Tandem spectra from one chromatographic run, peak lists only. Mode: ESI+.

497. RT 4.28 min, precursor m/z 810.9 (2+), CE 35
666.1	14
679.9	36
680.6	28
722.8	17
736.6	100
737.6	18
787.8	11
788.6	11
1164.7	19
1165.6	11

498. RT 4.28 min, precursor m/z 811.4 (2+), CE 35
666.1	15
680.1	64
681.0	11
722.6	18
736.7	100
737.6	21
788.3	16
793.2	10
1164.6	14
1165.6	11

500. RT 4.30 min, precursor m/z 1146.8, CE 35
665.4	8
810.6	2
1043.3	2
1101.5	100
1102.6	15

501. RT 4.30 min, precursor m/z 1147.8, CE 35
892.5	3
1043.3	2
1084.8	2
1101.4	100
1102.5	44
1103.6	4

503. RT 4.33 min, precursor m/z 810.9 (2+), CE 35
666.1	18
679.8	31
680.7	35
722.7	18
736.6	100
737.5	19
788.1	20
1065.6	9
1164.6	18
1165.6	11

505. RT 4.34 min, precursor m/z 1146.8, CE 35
665.3	6
892.4	3
1043.6	5
1101.5	100
1102.5	19

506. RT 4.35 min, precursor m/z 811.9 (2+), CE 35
666.1	11
680.1	51
681.1	13
722.4	8
736.6	100
737.6	22
788.1	18
1164.6	18
1165.6	9
1221.7	8

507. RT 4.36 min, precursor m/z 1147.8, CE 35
665.3	2
1044.4	2
1083.7	2
1101.5	100
1102.5	41
1103.5	6

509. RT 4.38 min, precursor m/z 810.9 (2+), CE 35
666.1	20
680.1	62
681.0	16
722.6	16
736.6	100
737.6	21
788.1	13
1065.6	8
1164.6	16
1165.6	12

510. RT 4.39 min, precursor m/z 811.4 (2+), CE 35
666.1	17
680.1	47
681.1	14
736.7	100
737.7	14
787.9	10
793.5	8
1065.6	9
1164.6	20
1165.6	12

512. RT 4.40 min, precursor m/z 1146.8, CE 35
665.7	3
1043.5	5
1101.5	100
1102.5	16

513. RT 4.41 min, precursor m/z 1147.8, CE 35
1043.7	4
1044.7	3
1083.4	3
1101.5	100
1102.4	52
1103.5	3

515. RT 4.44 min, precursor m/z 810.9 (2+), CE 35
665.8	9
680.0	52
681.0	14
722.7	19
736.6	100
737.6	22
788.1	18
1164.6	18
1165.6	10
1221.6	9

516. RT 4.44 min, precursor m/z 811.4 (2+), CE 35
680.1	50
681.1	15
722.6	14
736.7	100
737.6	20
788.1	15
793.3	15
1065.5	11
1164.6	19
1165.6	10

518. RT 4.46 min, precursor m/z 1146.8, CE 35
665.2	4
1043.5	2
1101.4	100
1102.6	11

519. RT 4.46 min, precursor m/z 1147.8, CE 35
665.3	4
666.5	4
1043.3	7
1044.7	3
1083.8	3
1084.9	2
1101.4	100
1102.4	67

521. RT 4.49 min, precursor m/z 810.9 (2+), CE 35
666.1	17
680.1	58
681.0	10
722.6	18
736.6	100
737.5	25
788.2	19
1164.7	20
1165.6	14
1221.6	12

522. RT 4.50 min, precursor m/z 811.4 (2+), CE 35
666.1	29
679.8	53
680.6	54
722.7	28
736.4	91
737.1	100
787.9	23
1065.5	19
1164.5	27
1165.6	20

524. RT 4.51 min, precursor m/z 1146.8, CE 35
665.4	3
1043.8	3
1044.6	5
1084.0	3
1101.5	100
1102.5	11

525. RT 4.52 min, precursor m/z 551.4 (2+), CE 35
210.3	14
324.2	76
325.2	11
494.7	19
495.5	13
777.7	11
778.4	100
779.4	50
780.4	12
859.4	18

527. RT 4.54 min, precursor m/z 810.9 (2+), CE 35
665.9	13
666.7	12
680.2	58
722.6	18
736.6	100
737.6	17
788.2	23
1164.6	17
1165.6	13
1221.6	10

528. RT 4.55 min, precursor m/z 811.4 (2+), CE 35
666.1	22
679.9	59
680.5	46
722.6	26
736.4	92
737.1	100
788.2	23
793.2	14
1164.6	30
1165.5	20

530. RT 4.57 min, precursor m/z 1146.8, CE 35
892.4	3
1043.5	5
1101.4	100
1102.4	13

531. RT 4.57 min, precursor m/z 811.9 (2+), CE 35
666.1	12
679.9	33
680.6	31
722.6	14
736.6	100
737.6	23
788.1	19
1164.6	21
1165.6	10
1221.6	7

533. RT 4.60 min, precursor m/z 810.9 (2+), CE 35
666.1	26
679.8	63
680.6	62
722.7	19
736.4	100
737.1	95
788.2	31
1065.5	18
1164.6	37
1165.6	19

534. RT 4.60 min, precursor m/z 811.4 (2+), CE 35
666.1	20
680.1	79
680.9	13
722.4	12
736.5	100
737.1	71
788.2	23
1065.5	13
1164.6	22
1165.7	16

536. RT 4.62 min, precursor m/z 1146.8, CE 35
665.4	7
1043.3	2
1101.4	100
1102.5	14

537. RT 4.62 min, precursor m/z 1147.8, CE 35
665.1	3
1043.6	4
1044.5	2
1101.5	100
1102.5	65
1103.5	3
1110.7	2

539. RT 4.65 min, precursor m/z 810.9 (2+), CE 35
666.2	25
680.1	94
681.0	14
722.6	27
736.3	100
737.2	97
788.2	22
1164.5	26
1165.5	18
1221.6	15

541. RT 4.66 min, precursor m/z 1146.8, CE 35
665.6	2
835.3	2
1101.5	100
1102.7	21

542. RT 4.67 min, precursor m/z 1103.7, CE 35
485.4	13
486.5	11
647.4	17
665.4	100
666.4	34
892.4	11
1043.5	39
1044.5	16
1083.7	21
1084.7	12

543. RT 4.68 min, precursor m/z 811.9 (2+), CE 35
666.1	14
680.1	56
722.6	14
728.0	7
736.7	100
737.7	22
788.1	14
793.3	8
1164.6	16
1165.6	13

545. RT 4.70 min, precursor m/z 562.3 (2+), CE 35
400.6	17
432.6	7
475.1	14
476.1	6
531.7	18
533.5	100
534.6	32
553.6	11
856.5	15
857.5	9

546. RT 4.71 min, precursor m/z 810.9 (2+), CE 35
666.0	13
680.1	67
681.0	12
722.6	17
736.6	100
737.6	15
788.2	13
1164.6	27
1165.6	9
1221.6	12

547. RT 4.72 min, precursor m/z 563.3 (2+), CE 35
307.2	5
400.5	11
475.1	10
531.7	18
533.6	100
534.6	30
553.6	14
799.5	6
856.5	12
857.6	9

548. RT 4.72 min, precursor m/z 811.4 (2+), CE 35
666.1	18
679.8	36
680.4	26
681.2	15
722.8	23
736.6	100
737.7	24
788.1	13
1164.5	15
1165.6	14

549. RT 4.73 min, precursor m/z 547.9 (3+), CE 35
421.4	28
452.0	100
461.0	26
492.8	37
521.7	30
530.8	37
536.1	35
536.8	94
583.3	52
682.9	60

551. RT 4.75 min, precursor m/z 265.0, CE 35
223.9	100
225.1	18
241.8	22
242.9	3

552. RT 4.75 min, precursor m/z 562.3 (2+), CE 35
400.6	19
475.1	12
531.5	13
532.2	11
533.6	100
534.4	23
553.5	12
554.2	8
856.5	15
857.4	9

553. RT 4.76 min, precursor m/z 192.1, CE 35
150.1	6
151.0	100
152.0	2

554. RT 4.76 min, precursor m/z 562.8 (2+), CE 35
400.5	15
432.5	7
475.2	14
531.4	8
532.1	16
533.6	100
534.6	37
553.6	13
856.5	15
857.5	9

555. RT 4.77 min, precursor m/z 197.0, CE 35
151.0	100

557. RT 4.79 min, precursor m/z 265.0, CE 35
224.0	100
225.0	17
241.8	19
242.9	4

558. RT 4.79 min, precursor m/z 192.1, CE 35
150.1	7
151.0	100
152.1	2

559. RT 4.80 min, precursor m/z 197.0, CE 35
150.9	100

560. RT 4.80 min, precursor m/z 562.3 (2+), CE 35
400.3	12
432.5	11
474.8	9
531.4	12
532.1	16
533.6	100
534.6	37
553.6	15
856.5	13
857.5	9

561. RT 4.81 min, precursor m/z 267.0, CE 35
224.1	9
225.0	100
226.0	95
227.0	9
242.7	20
243.8	19
249.1	2

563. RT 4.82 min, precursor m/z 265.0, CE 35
224.0	100
225.0	17
241.9	19
242.9	3

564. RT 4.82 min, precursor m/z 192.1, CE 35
150.1	9
151.0	100
152.0	2

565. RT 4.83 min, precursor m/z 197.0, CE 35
151.0	100

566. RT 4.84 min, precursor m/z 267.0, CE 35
224.2	13
225.1	100
226.0	95
227.0	10
242.0	3
242.9	20
243.9	20

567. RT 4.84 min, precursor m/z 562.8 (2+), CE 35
400.6	18
432.6	12
475.1	19
531.6	26
533.4	100
534.2	71
535.0	17
553.6	15
856.5	18
857.5	10

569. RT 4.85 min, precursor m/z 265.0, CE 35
224.0	100
225.0	18
241.8	21
242.9	4

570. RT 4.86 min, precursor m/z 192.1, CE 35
150.1	9
151.0	100

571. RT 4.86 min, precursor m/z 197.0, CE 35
151.0	100

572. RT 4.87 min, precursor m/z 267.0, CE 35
224.2	13
225.0	100
226.0	97
227.0	13
242.1	2
242.8	20
243.8	20
244.7	2

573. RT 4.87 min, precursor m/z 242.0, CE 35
224.0	100
225.0	5
241.8	10

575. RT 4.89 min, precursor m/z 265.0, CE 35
223.9	100
225.0	17
241.8	19
242.9	4

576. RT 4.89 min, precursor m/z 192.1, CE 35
150.1	11
151.0	100
152.0	3

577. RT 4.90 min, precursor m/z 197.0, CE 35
151.0	100

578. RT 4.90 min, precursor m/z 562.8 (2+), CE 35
400.6	19
432.5	11
475.1	14
531.6	25
532.6	10
533.7	100
534.6	42
553.6	18
856.6	14
857.6	10

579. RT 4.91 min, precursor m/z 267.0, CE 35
224.2	12
225.0	93
226.0	100
227.0	10
242.1	3
242.9	21
243.9	20
244.8	3

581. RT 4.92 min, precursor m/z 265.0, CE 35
224.0	100
225.0	17
241.8	22
242.9	4

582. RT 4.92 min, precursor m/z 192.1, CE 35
150.1	13
151.0	100
152.0	2

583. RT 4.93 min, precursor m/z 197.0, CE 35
151.0	100

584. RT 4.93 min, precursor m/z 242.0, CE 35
224.0	100
225.1	5
241.8	9

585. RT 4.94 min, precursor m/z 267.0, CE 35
224.1	11
225.0	93
226.0	100
227.1	10
242.0	3
242.9	18
243.8	20
244.9	3

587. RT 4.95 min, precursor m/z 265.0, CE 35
224.0	100
225.0	17
241.8	21
243.0	3

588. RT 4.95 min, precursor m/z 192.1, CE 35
150.1	20
151.0	100
152.0	5

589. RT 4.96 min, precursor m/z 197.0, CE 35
151.0	100

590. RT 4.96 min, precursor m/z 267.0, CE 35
224.2	12
225.0	91
226.0	100
227.1	10
242.2	6
243.0	19
243.9	15
245.0	3

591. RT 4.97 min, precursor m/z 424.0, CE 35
382.9	100
384.0	18
400.0	8
400.7	17
401.7	4

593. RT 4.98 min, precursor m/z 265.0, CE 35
224.0	100
225.0	20
241.8	20
242.9	4

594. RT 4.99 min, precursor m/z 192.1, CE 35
150.0	24
151.0	100
152.0	10

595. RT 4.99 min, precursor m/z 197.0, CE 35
151.0	100

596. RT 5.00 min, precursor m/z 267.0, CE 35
224.1	11
225.0	100
225.9	96
227.1	11
242.7	21
243.8	18
244.9	3

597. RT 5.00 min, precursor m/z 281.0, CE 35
239.3	9
239.9	100
240.9	4
257.6	6
264.0	2

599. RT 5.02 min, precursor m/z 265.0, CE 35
224.0	100
225.0	18
241.9	19
242.9	3

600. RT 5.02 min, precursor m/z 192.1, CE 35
150.0	38
151.1	100
152.0	15

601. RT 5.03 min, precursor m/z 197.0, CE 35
151.0	100

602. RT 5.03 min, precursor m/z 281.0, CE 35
239.8	100
240.9	4
257.8	6
264.0	2

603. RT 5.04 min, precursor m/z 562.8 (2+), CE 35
400.5	12
432.6	13
475.1	14
476.1	7
531.6	17
533.6	100
534.6	32
553.7	16
856.5	9
857.6	9

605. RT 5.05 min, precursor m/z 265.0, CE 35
223.9	100
225.1	20
241.8	20
242.9	4

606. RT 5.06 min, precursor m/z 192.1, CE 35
150.0	53
151.1	100
152.1	26

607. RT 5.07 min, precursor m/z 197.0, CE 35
151.0	100

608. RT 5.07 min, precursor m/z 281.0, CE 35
237.0	3
239.3	13
239.9	100
241.0	10
249.1	4
257.5	10
264.0	4

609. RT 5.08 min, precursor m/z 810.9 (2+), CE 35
666.2	24
680.0	100
723.1	16
736.4	67
737.1	99
738.0	14
788.2	18
1164.6	22
1165.5	16
1221.7	16

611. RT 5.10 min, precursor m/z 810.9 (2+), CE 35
666.2	26
679.9	67
680.6	37
722.6	23
736.4	84
737.1	100
787.9	21
793.2	13
1164.6	34
1165.6	15

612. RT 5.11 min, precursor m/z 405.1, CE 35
294.1	100
295.1	32
311.7	14
312.9	5

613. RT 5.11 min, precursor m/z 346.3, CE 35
112.1	82
235.2	100
299.0	4
300.1	3
317.1	3
318.0	2
327.4	2

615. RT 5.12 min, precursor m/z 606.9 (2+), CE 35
363.4	14
393.3	12
395.3	100
396.4	38
496.1	13
496.9	12
567.5	98
568.5	99
574.8	17
575.7	25

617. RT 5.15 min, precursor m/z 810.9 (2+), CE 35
666.1	15
679.8	31
680.5	47
722.5	16
736.7	100
737.5	13
788.1	17
1164.6	24
1165.5	12
1221.7	9

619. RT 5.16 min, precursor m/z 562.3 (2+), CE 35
400.6	18
401.4	7
432.6	13
475.1	22
531.5	12
532.2	16
533.6	100
534.6	29
553.7	16
856.5	13

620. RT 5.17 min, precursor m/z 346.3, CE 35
112.2	100
235.2	99
236.2	3
261.0	2
277.8	2
291.1	4
300.4	2
304.1	4
327.1	6
328.1	2

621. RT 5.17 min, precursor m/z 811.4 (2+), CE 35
666.1	15
680.1	53
681.1	9
722.6	17
736.6	100
737.6	20
788.1	16
793.2	11
1164.6	16
1165.6	9

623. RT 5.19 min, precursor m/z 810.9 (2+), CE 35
666.2	19
680.1	57
722.6	15
736.6	100
737.6	21
788.2	15
1065.6	9
1164.6	19
1165.6	10
1221.6	7

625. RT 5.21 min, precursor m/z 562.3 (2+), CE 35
400.6	13
432.8	10
475.2	14
475.9	7
531.5	14
533.6	100
534.5	35
553.6	16
856.5	11
857.5	8

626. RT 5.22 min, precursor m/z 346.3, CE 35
112.2	84
235.2	100
287.2	2
299.0	5
300.2	4
311.2	6
324.3	6
327.1	7
328.2	5
329.3	7

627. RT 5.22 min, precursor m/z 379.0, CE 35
310.0	100
311.0	13
312.0	28

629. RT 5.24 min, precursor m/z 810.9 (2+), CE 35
666.2	17
679.9	35
680.6	39
722.6	16
736.6	100
737.6	14
787.9	11
788.6	12
1164.6	17
1165.5	12

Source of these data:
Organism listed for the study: Solanum melongena
MS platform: LTQ-FT (Thermo Fisher Scientific)
Sample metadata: cultivar: Senryounigou; organism: Solanum melongena; tissue: flesh of fruit
Title: Comparison of metabolites among eggplant fruit tissues
